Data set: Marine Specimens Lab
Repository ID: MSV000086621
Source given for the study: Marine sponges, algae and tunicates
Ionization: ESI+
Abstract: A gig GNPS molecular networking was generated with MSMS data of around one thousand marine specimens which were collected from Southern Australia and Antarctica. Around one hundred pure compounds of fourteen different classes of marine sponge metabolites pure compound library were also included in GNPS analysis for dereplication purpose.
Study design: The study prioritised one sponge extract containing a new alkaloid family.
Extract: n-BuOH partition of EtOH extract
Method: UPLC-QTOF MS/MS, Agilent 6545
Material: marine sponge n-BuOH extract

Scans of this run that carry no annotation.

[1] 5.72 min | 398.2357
[91.0570,72]
[97.0626,143]
[109.0630,71]
[118.0894,36]
[137.0605,78]
[260.9682,110]
[308.0974,121]
[314.1766,70]
[353.2216,139]
[383.2122,19]
[395.9619,7]
[398.2370,1000]

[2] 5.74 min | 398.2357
[91.0507,107]
[100.0808,21]
[151.0860,65]
[164.0898,60]
[214.1339,57]
[313.1888,7]
[353.2964,13]
[398.2361,1000]

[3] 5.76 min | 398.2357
[69.0715,69]
[91.0574,135]
[99.0771,177]
[113.0204,152]
[119.0085,100]
[135.0811,58]
[160.0815,177]
[161.0763,92]
[320.1447,69]
[398.2372,1000]

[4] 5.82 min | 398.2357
[90.9816,606]
[91.0577,348]
[110.0330,128]
[116.0580,204]
[121.0995,249]
[198.1234,1000]
[257.1534,232]
[315.9456,814]
[382.2098,680]

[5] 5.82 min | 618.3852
[57.0730,29]
[64.9757,88]
[119.0879,84]
[189.1676,95]
[223.0175,26]
[234.1149,56]
[242.0804,43]
[282.1105,52]
[309.3222,25]
[376.2544,103]
[378.2817,34]
[416.2392,33]
[428.2237,85]
[429.2333,39]
[430.2403,166]
[433.5139,17]
[457.2717,23]
[470.2585,37]
[481.2560,32]
[573.3448,100]
[574.3540,115]
[574.7195,23]
[601.3830,56]
[603.3673,10]
[605.3735,44]
[618.3922,1000]

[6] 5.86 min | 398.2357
[85.0274,161]
[169.0993,86]
[314.1879,80]
[382.2262,133]
[398.2392,1000]

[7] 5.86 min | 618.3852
[67.0519,156]
[87.0422,405]
[126.0443,285]
[237.0018,294]
[242.2868,264]
[243.2932,265]
[276.9235,74]
[292.1017,168]
[306.1155,112]
[309.2087,57]
[332.2222,109]
[376.2626,147]
[378.2681,114]
[412.2264,39]
[414.1964,289]
[428.2307,29]
[430.2362,1000]
[458.2685,167]
[529.2557,57]
[573.3511,136]
[573.3842,122]
[574.3568,366]
[574.4126,52]
[592.5186,88]
[602.3824,81]
[603.3652,265]

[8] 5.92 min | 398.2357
[85.9953,364]
[91.0514,1000]
[103.9139,198]
[123.1191,439]
[135.0774,381]
[145.0806,174]
[175.1312,245]
[371.1673,226]
[382.6775,137]

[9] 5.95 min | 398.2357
[67.0522,83]
[85.1066,49]
[91.0509,89]
[322.7152,43]
[353.2220,38]
[398.2397,1000]

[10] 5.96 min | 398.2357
[91.0538,26]
[170.1128,103]
[306.1151,52]
[372.2872,90]
[382.2153,35]
[383.2005,70]
[398.2379,1000]

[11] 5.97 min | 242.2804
[57.0699,1000]
[73.0141,111]
[77.0361,101]
[155.0679,39]

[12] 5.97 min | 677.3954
[85.0297,605]
[89.0620,564]
[126.0614,561]
[154.0834,275]
[168.0706,334]
[174.9488,1000]
[289.1396,260]
[349.9349,430]
[393.2283,397]
[409.1570,442]
[473.4353,594]
[531.3844,545]
[631.1976,144]
[631.4053,689]

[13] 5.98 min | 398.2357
[58.0626,252]
[91.0556,102]
[110.0579,135]
[191.1405,30]
[226.1208,103]
[296.1845,48]
[313.1734,89]
[339.2396,132]
[383.2076,23]
[398.2390,1000]

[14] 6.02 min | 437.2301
[70.0283,86]
[71.0448,140]
[72.0774,90]
[123.0424,92]
[199.0905,73]
[254.1125,197]
[275.8040,136]
[399.8810,105]
[437.2350,1000]

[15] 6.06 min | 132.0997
[55.9353,31]
[58.0657,1000]
[59.0711,123]
[74.9181,53]
[76.9392,31]
[102.9494,105]

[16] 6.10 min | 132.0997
[53.9373,118]
[55.9331,112]
[56.9415,29]
[58.0648,1000]
[59.0685,106]
[62.9258,28]
[63.9957,26]
[77.0396,32]
[90.9038,60]
[92.8989,35]
[98.0552,36]
[104.9644,22]

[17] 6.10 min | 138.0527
[51.0198,48]
[52.0301,47]
[52.9445,48]
[53.0370,179]
[55.9332,1000]
[56.9343,34]
[57.9322,26]
[63.0017,28]
[65.0377,221]
[66.0327,73]
[66.0444,87]
[67.0528,46]
[77.0351,26]
[78.0338,170]
[79.0405,160]
[80.0469,54]
[81.9364,541]
[82.9365,25]
[92.0462,43]
[93.0568,65]
[94.0624,94]
[95.0355,23]
[95.0687,32]
[109.9429,23]

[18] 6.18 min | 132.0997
[51.0206,35]
[53.9405,100]
[55.9353,85]
[56.9415,68]
[58.0664,1000]
[59.0713,168]
[63.9988,33]
[64.9339,29]
[72.9388,31]
[75.9261,20]
[77.0386,37]
[90.9029,111]
[92.8981,54]
[116.8724,22]

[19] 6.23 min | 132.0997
[51.0256,30]
[53.9396,22]
[55.9349,171]
[56.9421,168]
[58.0654,1000]
[59.0750,67]
[72.9379,41]
[77.0414,30]
[79.9447,26]
[92.9009,30]

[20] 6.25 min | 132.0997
[53.9382,42]
[55.9345,179]
[56.9421,110]
[58.0656,1000]
[59.0671,89]
[60.0823,40]
[71.9278,35]
[72.9379,73]
[90.9009,48]

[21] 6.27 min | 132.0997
[50.0129,58]
[53.9382,21]
[55.0188,44]
[55.9350,130]
[56.9427,97]
[58.0659,1000]
[59.0745,152]
[61.0112,60]
[64.0010,29]
[72.9381,95]
[79.0411,33]
[79.9428,30]
[87.9057,25]
[90.9038,25]
[92.9013,21]
[100.9336,31]

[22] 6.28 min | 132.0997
[53.9378,80]
[55.9337,165]
[56.9406,78]
[58.0647,1000]
[59.0685,42]
[60.0784,91]
[63.9970,49]
[72.9356,105]
[73.0288,27]
[79.9458,29]
[90.9004,42]
[91.0537,25]
[92.9022,32]
[93.0573,32]

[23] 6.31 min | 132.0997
[53.9380,60]
[55.9354,197]
[56.9420,186]
[58.0277,20]
[58.0659,1000]
[59.0725,157]
[62.0171,30]
[62.9897,27]
[67.0282,25]
[71.9296,47]
[72.9359,149]
[79.0218,39]
[93.9038,21]

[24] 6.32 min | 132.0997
[53.9412,43]
[55.9345,175]
[56.9428,123]
[57.9336,36]
[58.0656,1000]
[59.0715,76]
[63.9958,45]
[72.9372,161]
[77.0392,25]

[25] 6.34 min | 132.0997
[53.9398,80]
[55.9359,222]
[56.9435,70]
[58.0665,1000]
[59.0718,160]
[60.0757,66]
[60.0833,65]
[62.9293,24]
[63.9973,203]
[72.9376,100]
[92.9023,42]
[104.9106,24]

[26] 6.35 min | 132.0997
[51.0234,42]
[53.9411,23]
[55.9340,117]
[56.9427,142]
[57.0499,22]
[58.0657,1000]
[63.9973,51]
[70.9566,23]
[72.9377,68]
[90.9019,24]
[92.8977,28]

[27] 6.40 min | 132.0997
[50.9859,27]
[53.9390,48]
[54.9462,42]
[55.9333,176]
[56.9425,227]
[58.0655,1000]
[59.0705,118]
[62.0183,32]
[63.9982,71]
[64.0311,21]
[71.9288,23]
[72.9359,60]
[77.0425,27]

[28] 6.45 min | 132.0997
[55.9352,180]
[55.9554,23]
[56.9414,217]
[58.0652,1000]
[59.0728,79]
[64.0001,39]
[71.9300,48]
[72.9378,131]
[77.0361,42]
[79.9391,34]
[80.0244,29]
[81.0338,23]
[92.8991,24]

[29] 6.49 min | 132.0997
[55.9341,169]
[56.9419,151]
[58.0645,1000]
[59.0717,84]
[60.9845,23]
[61.0123,81]
[63.9969,82]
[71.9301,22]
[72.9374,102]
[89.0355,29]
[90.9002,31]

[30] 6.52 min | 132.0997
[53.9384,62]
[55.0166,42]
[55.9351,286]
[56.9432,146]
[58.0656,1000]
[59.0704,90]
[60.0712,39]
[60.0814,29]
[62.0086,39]
[71.9278,72]
[72.9376,130]
[79.0191,53]
[92.0232,40]
